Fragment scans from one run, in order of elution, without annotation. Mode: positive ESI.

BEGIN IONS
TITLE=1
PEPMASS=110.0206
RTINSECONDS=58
83.023 38
87.004 92
88.022 84
93.034 75
96.013 78
97.007 100
97.042 38
98.012 73
99.010 94
99.032 90
110.021 34
END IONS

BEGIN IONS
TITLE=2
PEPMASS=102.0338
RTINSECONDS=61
79.018 70
83.077 47
88.023 94
89.019 88
97.030 100
END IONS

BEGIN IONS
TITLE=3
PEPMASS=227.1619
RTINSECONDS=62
117.079 40
149.058 66
175.111 30
187.958 41
197.928 34
211.098 100
END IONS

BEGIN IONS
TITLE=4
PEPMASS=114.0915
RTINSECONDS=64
114.091 100
END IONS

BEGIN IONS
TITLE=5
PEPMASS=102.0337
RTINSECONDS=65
88.023 89
89.387 37
90.523 47
99.529 100
END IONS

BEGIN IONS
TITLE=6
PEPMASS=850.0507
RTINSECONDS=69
99.079 38
230.914 33
389.994 25
432.449 11
460.996 38
507.888 27
523.953 26
531.859 14
554.790 23
580.752 25
584.691 23
585.071 4
675.992 33
711.888 20
722.632 38
749.980 28
803.182 24
807.994 100
809.023 30
810.014 26
850.051 44
END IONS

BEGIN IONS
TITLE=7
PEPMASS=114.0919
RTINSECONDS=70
114.025 28
114.091 100
END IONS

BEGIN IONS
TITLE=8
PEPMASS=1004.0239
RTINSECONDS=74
80.944 48
284.027 5
405.715 5
514.936 28
593.826 37
615.924 32
678.916 54
682.947 28
692.963 42
695.021 32
743.889 18
761.417 40
836.076 52
887.058 26
893.975 33
914.581 20
922.008 42
943.999 100
944.985 39
945.046 24
948.968 10
END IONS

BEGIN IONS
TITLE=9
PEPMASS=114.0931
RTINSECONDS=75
103.050 62
110.977 41
114.092 100
END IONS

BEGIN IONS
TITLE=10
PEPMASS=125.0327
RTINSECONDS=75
78.999 75
89.960 63
97.007 43
107.072 55
113.034 45
125.033 100
END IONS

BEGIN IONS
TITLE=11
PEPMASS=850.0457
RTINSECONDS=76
230.066 14
239.090 29
247.928 33
291.948 30
294.928 49
416.144 26
431.953 22
502.806 23
504.787 40
514.833 18
524.098 26
548.962 46
560.786 16
574.945 19
583.980 27
636.123 32
639.074 31
648.097 22
689.132 38
695.991 26
698.143 16
745.723 28
802.393 23
807.993 100
808.068 32
809.018 32
809.996 32
847.948 30
END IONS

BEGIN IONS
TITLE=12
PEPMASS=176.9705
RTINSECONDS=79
97.970 29
106.990 36
115.980 37
125.004 7
127.010 35
137.040 35
141.091 35
141.962 38
157.975 35
158.000 87
159.016 43
159.971 100
END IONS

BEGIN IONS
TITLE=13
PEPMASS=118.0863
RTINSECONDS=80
118.088 100
END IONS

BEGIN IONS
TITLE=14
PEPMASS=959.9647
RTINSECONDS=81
103.014 32
659.018 30
663.460 25
679.962 17
706.424 25
709.180 15
711.209 16
767.948 26
789.929 28
840.923 24
881.784 25
882.652 29
948.778 15
956.220 20
957.019 25
958.016 25
959.963 100
END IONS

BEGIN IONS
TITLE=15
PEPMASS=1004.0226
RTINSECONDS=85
157.935 12
210.890 28
437.075 22
494.014 20
496.979 25
574.974 17
625.080 31
679.118 24
709.079 40
890.020 20
901.909 23
926.075 34
943.986 100
944.997 35
948.129 35
980.600 23
END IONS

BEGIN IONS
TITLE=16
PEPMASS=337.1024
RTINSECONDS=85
107.074 51
187.163 42
217.066 39
219.098 41
225.112 8
236.879 35
293.189 32
314.860 45
321.331 26
334.131 5
337.101 100
END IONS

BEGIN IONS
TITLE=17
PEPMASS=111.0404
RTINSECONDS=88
90.526 48
97.027 55
98.511 100
99.056 20
99.232 16
99.533 48
99.571 16
99.710 18
107.519 48
108.531 36
END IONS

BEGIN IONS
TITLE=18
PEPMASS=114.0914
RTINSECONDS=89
97.062 36
114.094 100
END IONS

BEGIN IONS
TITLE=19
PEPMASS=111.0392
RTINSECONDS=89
97.032 100
99.009 94
100.031 76
END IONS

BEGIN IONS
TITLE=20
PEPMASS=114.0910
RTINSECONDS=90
90.524 40
114.094 100
END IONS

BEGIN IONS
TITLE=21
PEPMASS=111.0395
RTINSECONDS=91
74.979 42
87.003 100
88.023 50
97.030 52
99.008 46
108.023 36
END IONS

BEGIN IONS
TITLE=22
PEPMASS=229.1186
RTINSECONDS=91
84.024 40
84.040 21
86.095 55
105.033 42
116.070 28
118.088 39
133.065 43
149.062 60
169.092 50
182.901 55
183.109 30
211.101 72
229.121 100
END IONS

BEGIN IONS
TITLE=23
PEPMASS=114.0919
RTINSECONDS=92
111.671 24
114.091 100
END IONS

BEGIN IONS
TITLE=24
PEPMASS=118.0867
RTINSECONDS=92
88.026 33
118.085 100
END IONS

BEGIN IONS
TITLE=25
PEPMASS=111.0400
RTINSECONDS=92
87.005 95
98.982 26
99.012 100
99.050 28
END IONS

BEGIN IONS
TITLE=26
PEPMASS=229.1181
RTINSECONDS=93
100.930 36
118.090 36
133.099 31
140.980 30
149.057 69
150.063 26
159.965 21
168.994 26
183.111 74
210.976 18
229.115 100
END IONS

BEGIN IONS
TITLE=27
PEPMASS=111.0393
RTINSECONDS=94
87.008 100
98.512 92
98.939 34
99.533 61
108.540 54
END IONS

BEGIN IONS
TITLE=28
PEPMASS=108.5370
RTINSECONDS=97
87.046 50
90.948 77
96.011 100
98.971 17
100.089 29
END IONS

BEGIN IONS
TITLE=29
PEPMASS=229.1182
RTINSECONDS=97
118.086 100
122.032 83
130.075 12
146.953 61
149.059 76
183.116 80
184.114 77
209.981 85
211.098 68
END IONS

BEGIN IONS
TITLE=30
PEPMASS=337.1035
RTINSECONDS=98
120.079 45
163.105 62
206.948 13
212.009 44
272.879 39
300.895 47
308.934 55
310.901 69
319.126 56
331.202 31
334.877 40
337.102 100
END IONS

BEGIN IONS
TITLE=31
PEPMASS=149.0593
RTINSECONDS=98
131.973 21
145.141 83
149.057 100
END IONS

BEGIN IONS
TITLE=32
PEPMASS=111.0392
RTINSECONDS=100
79.020 41
87.011 81
92.944 12
92.985 26
97.029 65
98.014 64
99.013 100
100.077 20
END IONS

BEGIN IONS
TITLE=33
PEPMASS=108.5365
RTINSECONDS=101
96.011 31
97.514 30
98.516 100
101.642 3
END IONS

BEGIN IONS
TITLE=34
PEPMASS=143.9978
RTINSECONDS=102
79.020 65
80.942 43
91.026 50
100.029 100
103.038 54
111.038 60
END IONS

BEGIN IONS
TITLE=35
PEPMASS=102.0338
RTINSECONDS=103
84.961 64
99.532 100
99.690 38
100.032 91
END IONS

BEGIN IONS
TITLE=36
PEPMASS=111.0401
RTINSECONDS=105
74.974 100
79.015 77
88.024 80
88.088 46
97.028 61
98.876 32
105.019 93
111.042 88
END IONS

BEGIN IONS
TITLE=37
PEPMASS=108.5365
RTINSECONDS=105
88.941 100
98.886 72
99.958 31
END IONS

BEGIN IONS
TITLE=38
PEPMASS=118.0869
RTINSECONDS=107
89.996 19
118.085 100
END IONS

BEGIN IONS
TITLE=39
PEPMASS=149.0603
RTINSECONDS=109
107.050 37
116.980 35
122.017 29
122.039 9
129.955 20
149.059 100
END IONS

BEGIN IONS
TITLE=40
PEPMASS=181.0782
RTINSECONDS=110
96.971 40
97.968 57
110.036 27
113.964 41
124.055 39
130.968 33
131.975 24
135.079 49
139.960 35
141.961 43
143.999 28
157.972 36
159.970 100
162.013 32
162.920 42
163.004 30
165.089 21
177.985 12
181.081 78
END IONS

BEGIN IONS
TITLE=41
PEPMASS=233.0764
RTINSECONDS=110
163.075 36
172.128 41
179.098 49
181.086 36
181.123 29
202.112 61
202.222 13
205.042 45
216.811 32
217.110 52
233.074 100
END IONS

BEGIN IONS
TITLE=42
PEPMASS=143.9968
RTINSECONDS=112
88.021 29
100.033 45
102.041 37
116.969 40
120.044 100
125.097 28
125.953 43
138.993 43
END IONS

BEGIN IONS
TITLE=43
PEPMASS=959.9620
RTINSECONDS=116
195.099 50
247.133 50
267.132 31
350.888 30
389.110 44
496.921 47
508.111 33
548.891 37
592.426 59
606.678 40
607.746 31
689.168 38
763.749 15
780.998 53
829.134 29
884.288 23
957.978 23
959.964 100
END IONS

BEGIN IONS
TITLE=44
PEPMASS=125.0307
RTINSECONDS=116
124.083 50
125.031 43
125.059 100
125.086 50
END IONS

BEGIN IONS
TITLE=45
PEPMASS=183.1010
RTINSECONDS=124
95.085 24
95.904 21
97.063 21
97.970 22
99.952 26
113.962 30
119.084 31
123.045 19
123.086 21
125.048 19
125.988 25
126.006 33
131.973 24
137.101 30
141.960 23
142.125 15
143.184 6
146.967 17
155.103 45
156.133 8
159.972 76
160.972 32
165.088 52
166.056 19
179.977 24
183.098 100
END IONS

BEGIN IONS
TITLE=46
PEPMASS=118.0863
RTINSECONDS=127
118.032 29
118.087 100
END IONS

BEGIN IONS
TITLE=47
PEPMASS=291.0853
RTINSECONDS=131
107.066 32
123.044 48
132.039 40
135.044 30
139.043 43
147.044 25
165.053 27
176.054 100
181.048 47
207.062 100
217.139 38
230.126 29
233.034 40
234.039 40
236.075 40
239.124 23
248.918 33
250.221 25
256.907 23
262.900 37
263.109 37
264.071 28
265.044 31
274.161 31
275.258 37
286.919 28
END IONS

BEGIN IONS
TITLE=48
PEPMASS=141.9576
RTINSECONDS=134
88.956 52
102.034 21
111.040 100
123.040 41
125.100 34
END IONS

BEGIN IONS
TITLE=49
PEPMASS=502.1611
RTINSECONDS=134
137.059 97
140.073 64
159.081 75
180.073 61
181.078 63
188.086 40
189.099 52
240.130 58
263.158 51
263.964 66
270.127 34
274.121 44
303.130 72
304.121 35
317.079 49
323.086 52
325.073 55
373.122 45
387.125 41
401.673 48
427.120 41
431.118 38
453.091 50
465.308 38
467.141 44
469.029 43
471.115 54
502.167 100
END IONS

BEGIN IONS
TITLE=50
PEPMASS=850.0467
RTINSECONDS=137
206.016 19
245.938 24
256.292 25
277.111 30
295.174 26
345.044 27
351.056 24
437.004 22
442.992 20
448.865 19
470.136 22
482.143 23
501.161 32
531.171 21
543.969 52
563.146 30
565.962 24
633.033 22
642.476 34
652.090 23
672.152 32
730.943 22
741.066 24
767.986 20
789.047 29
807.993 100
808.984 22
850.046 21
END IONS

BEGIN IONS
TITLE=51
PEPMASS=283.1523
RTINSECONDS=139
88.079 45
120.084 34
133.092 37
151.068 29
161.091 34
197.090 41
198.099 31
203.113 21
213.191 30
225.112 40
242.056 47
243.125 17
247.102 41
266.915 27
267.159 19
278.307 14
283.151 100
END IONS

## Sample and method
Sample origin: Homo sapiens
Instrument: maXis
Sample: method: C18 positive ESI, maXis Q-TOF; treatment: common beauty products applied; clinical group: healthy; material: skin swab, Arm; time: week 6.5
Data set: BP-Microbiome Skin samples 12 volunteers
